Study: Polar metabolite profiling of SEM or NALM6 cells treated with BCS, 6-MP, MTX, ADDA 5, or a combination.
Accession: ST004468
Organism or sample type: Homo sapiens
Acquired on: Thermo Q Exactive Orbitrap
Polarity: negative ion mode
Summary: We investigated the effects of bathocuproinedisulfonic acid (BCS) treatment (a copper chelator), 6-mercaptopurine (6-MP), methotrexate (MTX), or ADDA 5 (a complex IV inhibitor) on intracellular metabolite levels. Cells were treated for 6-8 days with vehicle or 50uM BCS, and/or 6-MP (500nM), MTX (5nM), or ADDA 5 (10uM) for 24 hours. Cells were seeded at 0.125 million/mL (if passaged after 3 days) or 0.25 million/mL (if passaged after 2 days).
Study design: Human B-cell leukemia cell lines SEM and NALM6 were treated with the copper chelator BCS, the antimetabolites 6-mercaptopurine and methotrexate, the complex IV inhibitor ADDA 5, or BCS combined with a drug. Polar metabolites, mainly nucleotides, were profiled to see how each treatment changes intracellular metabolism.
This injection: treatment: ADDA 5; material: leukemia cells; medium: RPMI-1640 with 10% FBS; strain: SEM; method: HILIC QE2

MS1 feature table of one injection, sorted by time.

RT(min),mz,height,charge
6.89,106.042,1.5e6,-
6.89,89.024,9.3e5,-
6.89,83.025,6.9e5,-
6.89,105.020,4.5e5,-
6.89,177.042,3.9e5,-
6.89,91.030,3.3e5,-
6.89,170.996,3.0e5,-
6.89,88.004,2.3e5,-
6.89,111.021,2.2e5,-
6.89,117.021,2.1e5,-
6.91,350.976,3.1e6,-
6.91,110.992,1.5e6,-
6.91,272.002,1.2e6,-
6.91,139.991,5.2e5,-
6.91,136.053,3.6e5,-
6.91,352.971,3.2e5,-
6.96,537.009,5.9e5,-
6.99,106.042,2.2e6,-
6.99,791.944,1.4e6,1
6.99,229.987,1.3e6,-
6.99,245.972,1.0e6,-
6.99,212.076,7.1e5,1
6.99,255.233,7.1e5,-
6.99,760.968,7.0e5,1
6.99,245.039,6.0e5,-
6.99,272.002,5.7e5,-
6.99,812.923,5.6e5,1
6.99,283.264,5.1e5,-
6.99,157.125,3.0e5,-
6.99,143.109,2.8e5,-
6.99,154.982,2.2e5,-
6.99,277.944,2.1e5,-
6.99,107.037,2.0e5,-
6.99,200.998,2.0e5,-
7.01,259.977,1.4e6,-
7.01,303.975,2.9e5,-
7.01,273.976,2.7e5,-
7.03,555.021,1.8e6,1
7.03,382.966,1.1e6,1
7.03,426.938,8.6e5,1
7.03,537.009,8.4e5,1
7.03,409.043,7.8e5,1
7.03,586.993,6.6e5,1
7.03,379.978,5.3e5,-
7.03,355.052,4.2e5,-
7.03,553.004,3.5e5,-
7.03,625.951,2.9e5,-
7.03,395.176,2.6e5,-
7.03,408.060,2.2e5,-
7.03,593.978,2.1e5,-
7.03,410.960,2.0e5,-
7.04,335.017,3.6e6,1
7.04,269.039,3.3e6,1
7.04,147.031,3.1e6,1
7.04,391.033,2.8e6,1
7.04,726.996,2.3e6,1
7.04,276.987,2.3e6,1
7.04,111.010,1.9e6,1
7.04,260.993,1.9e6,-
7.04,351.012,1.9e6,1
7.04,99.009,1.6e6,-
7.04,124.000,1.5e6,-
7.04,759.972,1.4e6,-
7.04,246.023,1.4e6,-
7.04,233.031,1.3e6,-
7.04,87.009,1.3e6,-
7.04,145.016,1.2e6,-
7.04,187.023,1.1e6,-
7.04,367.007,1.1e6,-
7.04,85.030,7.3e5,-
7.04,190.037,6.8e5,-
7.04,390.037,6.8e5,-
7.04,101.025,6.6e5,-
7.04,126.987,6.4e5,-
7.04,323.062,6.3e5,-
7.04,75.009,6.1e5,-
7.04,316.040,5.8e5,-
7.04,163.026,5.6e5,-
7.04,226.997,5.4e5,-
7.04,112.990,5.1e5,-
7.04,261.010,5.1e5,-
7.04,209.031,5.0e5,-
7.04,365.036,5.0e5,-
7.04,383.047,4.2e5,-
7.04,71.014,4.1e5,-
7.04,366.987,4.0e5,1
7.04,192.031,3.8e5,-
7.04,286.919,3.8e5,-
7.04,117.021,3.8e5,-
7.04,350.976,3.8e5,-
7.04,83.014,3.7e5,-
7.04,780.951,3.7e5,-
7.04,121.001,3.5e5,-
7.04,416.947,3.5e5,-
7.04,108.005,3.5e5,-
7.04,121.031,3.5e5,-
7.04,102.020,3.3e5,-
7.04,321.001,3.2e5,-
7.04,458.903,3.2e5,-
7.04,248.078,3.1e5,-
7.04,98.025,3.0e5,-
7.04,373.022,2.9e5,-
7.04,212.057,2.9e5,-
7.04,123.010,2.9e5,-
7.04,98.743,2.8e5,-
7.04,126.021,2.7e5,-
7.04,274.057,2.7e5,-
7.04,390.049,2.5e5,-
7.04,398.956,2.4e5,-
7.04,793.941,2.4e5,-
7.04,130.016,2.4e5,-
7.04,276.072,2.4e5,-
7.04,297.883,2.2e5,-
7.04,161.011,2.2e5,-
7.04,378.970,2.1e5,-
7.04,295.885,2.1e5,-
7.04,216.031,2.0e5,-
7.04,207.052,2.0e5,-
7.04,408.047,1.9e5,-
7.09,245.015,2.7e6,-
7.11,275.980,2.6e5,-
7.11,273.977,2.5e5,-
7.11,229.987,1.2e6,1
7.11,350.976,9.0e5,1
7.11,114.057,2.9e5,-
7.13,426.938,7.1e5,-
7.13,586.994,4.0e5,-
7.13,330.047,3.4e5,-
7.13,245.972,2.2e5,-
7.13,308.990,2.0e5,-
7.16,394.939,5.0e5,-
7.16,380.986,3.3e5,-
7.16,395.000,2.1e5,-
7.16,226.997,1.7e6,-
7.16,365.036,1.5e6,-
7.16,337.042,9.5e5,-
7.16,209.031,6.0e5,-
7.16,347.026,2.2e5,-
7.16,395.171,2.0e5,-
7.19,276.987,1.8e6,-
7.19,758.970,1.7e6,1
7.19,260.993,1.4e6,-
7.19,812.923,5.4e5,-
7.19,726.996,3.0e5,-
7.19,187.023,2.5e5,-
7.21,229.987,6.8e5,-
7.21,143.000,1.5e6,-
7.21,217.021,7.6e5,-
7.21,192.031,2.0e5,-
7.23,355.052,1.8e6,-
7.23,335.043,2.8e5,-
7.24,163.026,2.8e6,-
7.24,122.087,8.3e5,-
7.24,116.073,6.9e5,-
7.24,201.026,4.3e5,-
7.26,213.089,6.9e5,-
7.28,323.062,1.9e6,1
7.28,363.038,1.4e6,1
7.28,382.965,1.1e6,1
7.29,159.012,2.2e6,-
7.29,247.027,1.5e6,-
7.29,120.071,8.8e5,-
7.29,115.005,5.3e5,-
7.29,364.973,5.0e5,-
7.29,203.038,4.9e5,-
7.29,364.968,4.4e5,-
7.29,362.042,4.0e5,-
7.29,291.053,3.6e5,-
7.29,246.031,3.2e5,-
7.29,83.025,3.0e5,-
7.29,380.056,2.8e5,-
7.29,130.089,2.0e5,-
7.31,119.036,2.3e6,-
7.31,146.047,1.2e6,-
7.31,229.987,9.3e5,-
7.31,193.036,2.8e5,-
7.31,102.020,2.5e5,-
7.34,335.062,3.2e6,-
7.34,321.001,3.0e6,-
7.34,304.068,2.8e6,1
7.34,293.052,1.9e6,-
7.34,233.031,1.5e6,-
7.34,452.041,1.2e6,1
7.34,291.008,1.2e6,1
7.34,439.046,1.0e6,1
7.34,247.046,1.0e6,-
7.34,378.988,7.7e5,1
7.34,333.047,7.5e5,-
7.34,313.105,7.3e5,-
7.34,256.047,7.2e5,1
7.34,152.084,7.2e5,-
7.34,377.054,7.0e5,1
7.34,413.084,5.1e5,1
7.34,465.070,5.0e5,1
7.34,303.084,4.8e5,1
7.34,269.078,4.6e5,-
7.34,203.021,4.6e5,-
7.34,142.024,4.5e5,-
7.34,291.036,4.5e5,-
7.34,271.057,4.4e5,-
7.34,311.052,4.4e5,-
7.34,277.057,3.8e5,-
7.34,436.046,3.7e5,-
7.34,465.100,3.7e5,-
7.34,245.031,3.7e5,-
7.34,513.046,3.5e5,-
7.34,505.002,3.4e5,1
7.34,359.110,3.4e5,-
7.34,523.132,3.2e5,1
7.34,289.057,3.1e5,-
7.34,246.062,3.1e5,-
7.34,300.073,3.0e5,-
7.34,284.041,3.0e5,-
7.34,157.027,2.8e5,-
7.34,457.057,2.8e5,-
7.34,288.975,2.8e5,-
7.34,285.073,2.8e5,-
7.34,170.011,2.7e5,-
7.34,254.079,2.6e5,-
7.34,72.993,2.6e5,-
7.34,413.067,2.6e5,-
7.34,86.025,2.5e5,-
7.34,319.067,2.4e5,-
7.34,511.075,2.3e5,-
7.34,286.057,2.3e5,-
7.34,197.058,2.2e5,-
7.34,353.073,2.2e5,-
7.34,376.058,2.1e5,-
7.34,179.047,2.1e5,-
7.34,595.098,2.1e5,-
7.34,383.074,2.1e5,-
7.34,256.066,2.0e5,-
7.34,341.100,2.0e5,-
7.34,390.049,2.0e5,-
7.34,356.110,2.0e5,-
7.36,128.037,2.5e6,-
7.36,138.003,2.4e6,-
7.36,228.013,2.4e6,-
7.36,89.024,2.2e6,-
7.36,151.053,2.0e6,-
7.36,142.016,1.8e6,-
7.36,110.992,1.5e6,-
7.36,109.042,1.4e6,-
7.36,177.042,1.2e6,-
7.36,275.980,1.1e6,-
7.36,276.988,1.0e6,-
7.36,273.977,9.9e5,-
7.36,303.975,9.7e5,-
7.36,269.039,7.3e5,-
7.36,133.042,6.6e5,-
7.36,122.993,6.4e5,-
7.36,136.042,5.5e5,-
7.36,135.031,5.5e5,-
7.36,124.005,5.3e5,-
7.36,127.005,5.3e5,-
7.36,116.037,4.7e5,-
7.36,166.071,4.4e5,-
7.36,192.052,4.2e5,-
7.36,110.026,4.1e5,-
7.36,88.988,4.1e5,-
7.36,126.021,3.7e5,-
7.36,122.026,3.5e5,-
7.36,163.052,3.2e5,-
7.36,168.985,3.2e5,-
7.36,357.094,3.0e5,-
7.36,126.987,2.8e5,-
7.36,242.177,2.6e5,-
7.36,185.970,2.5e5,-
7.36,125.037,2.4e5,-
7.36,216.052,2.3e5,-
7.36,215.068,2.3e5,-
7.36,244.008,2.2e5,-
7.36,108.005,2.2e5,-
7.36,309.985,2.2e5,-
7.36,114.021,1.9e5,-
7.38,431.095,3.5e6,1
7.38,230.011,2.5e6,1
7.38,518.964,2.4e6,1
7.38,255.063,2.0e6,-
7.38,342.095,1.7e6,1
7.38,275.022,1.7e6,1
7.38,274.057,1.4e6,1
7.38,273.073,1.3e6,1
7.38,241.021,1.2e6,-
7.38,485.079,1.1e6,1
7.38,366.996,1.1e6,-
7.38,385.089,1.0e6,1
7.38,287.041,8.3e5,-
7.38,273.062,6.7e5,-
7.38,302.052,6.6e5,1
7.38,292.068,5.4e5,-
7.38,229.083,4.8e5,-
7.38,235.046,4.7e5,-
7.38,336.066,4.6e5,1
7.38,251.066,4.0e5,-
7.38,381.971,3.9e5,-
7.38,263.041,3.4e5,-
7.38,301.068,3.4e5,-
7.38,283.094,3.3e5,-
7.38,225.052,3.1e5,-
7.38,257.031,2.8e5,-
7.38,429.079,2.7e5,-
7.38,353.008,2.7e5,-
7.38,365.010,2.6e5,-
7.38,227.068,2.6e5,-
7.38,223.073,2.6e5,-
7.38,373.022,2.5e5,-
7.38,425.085,2.5e5,-
7.38,571.016,2.5e5,-
7.38,300.036,2.5e5,-
7.38,322.997,2.4e5,-
7.38,311.089,2.4e5,-
7.38,432.062,2.3e5,-
7.40,493.065,2.5e6,1
7.40,593.960,6.2e5,1
7.40,492.068,5.8e5,-
7.43,361.023,5.9e5,-
7.43,317.052,3.0e5,-
7.46,101.025,2.4e6,-
7.46,114.057,2.0e6,-
7.46,242.029,1.5e6,1
7.46,161.010,9.0e5,-
7.46,255.233,8.9e5,-
7.46,89.024,8.3e5,-
7.46,303.036,7.6e5,-
7.46,152.037,7.4e5,-
7.46,283.264,7.3e5,1
7.46,183.079,7.3e5,-
7.46,201.089,6.8e5,-
7.46,103.004,5.0e5,-
7.46,154.982,4.1e5,-
7.46,201.053,4.0e5,-
7.46,171.042,3.4e5,-
7.46,157.125,3.1e5,-
7.46,174.042,2.8e5,-
7.46,144.032,2.7e5,-
7.46,170.011,2.7e5,-
7.46,244.047,2.6e5,-
7.46,143.109,2.5e5,-
7.46,170.047,2.5e5,-
7.46,366.970,2.1e5,-
7.48,278.013,3.3e6,1
7.48,228.997,3.1e6,1
7.48,85.030,3.0e6,-
7.48,322.003,2.2e6,1
7.48,461.075,2.0e6,-
7.48,298.003,1.7e6,1
7.48,265.057,1.6e6,1
7.48,351.012,1.6e6,1
7.48,245.039,1.5e6,1
7.48,397.042,1.3e6,1
7.48,243.051,1.1e6,-
7.48,409.044,9.8e5,-
7.48,230.067,7.2e5,-
7.48,586.993,6.5e5,1
7.48,389.073,6.4e5,1
7.48,319.987,6.0e5,-
7.48,367.007,5.8e5,-
7.48,83.014,5.6e5,-
7.48,245.999,5.0e5,-
7.48,263.066,4.8e5,-
7.48,159.031,4.7e5,-
7.48,117.021,4.4e5,-
7.48,315.017,4.3e5,-
7.48,406.993,4.0e5,-
7.48,121.031,3.9e5,-
7.48,245.078,3.6e5,-
7.48,405.029,3.5e5,-
7.48,337.013,3.5e5,-
7.48,514.030,3.4e5,-
7.48,112.990,3.3e5,-
7.48,381.041,3.3e5,1
7.48,98.025,3.1e5,-
7.48,286.920,2.8e5,-
7.48,408.047,2.8e5,-
7.48,219.052,2.8e5,-
7.48,189.042,2.7e5,-
7.48,387.822,2.6e5,-
7.48,133.016,2.5e5,-
7.48,73.029,2.5e5,-
7.48,158.047,2.3e5,-
7.48,447.090,2.1e5,1
7.48,106.997,2.1e5,-
7.48,425.004,2.0e5,-
7.56,262.065,2.8e6,-
7.56,180.068,2.7e6,1
7.56,181.993,2.4e6,-
7.56,275.041,1.3e6,1
7.56,163.026,1.2e6,-
7.56,169.993,1.2e6,-
7.56,145.016,1.0e6,-
7.56,126.907,9.7e5,-
7.56,135.946,9.3e5,-
7.56,127.005,8.2e5,-
7.56,248.078,6.0e5,-
7.56,460.078,5.7e5,-
7.56,462.078,4.9e5,1
7.56,168.014,4.6e5,-
7.56,183.031,4.4e5,-
7.56,150.069,4.4e5,-
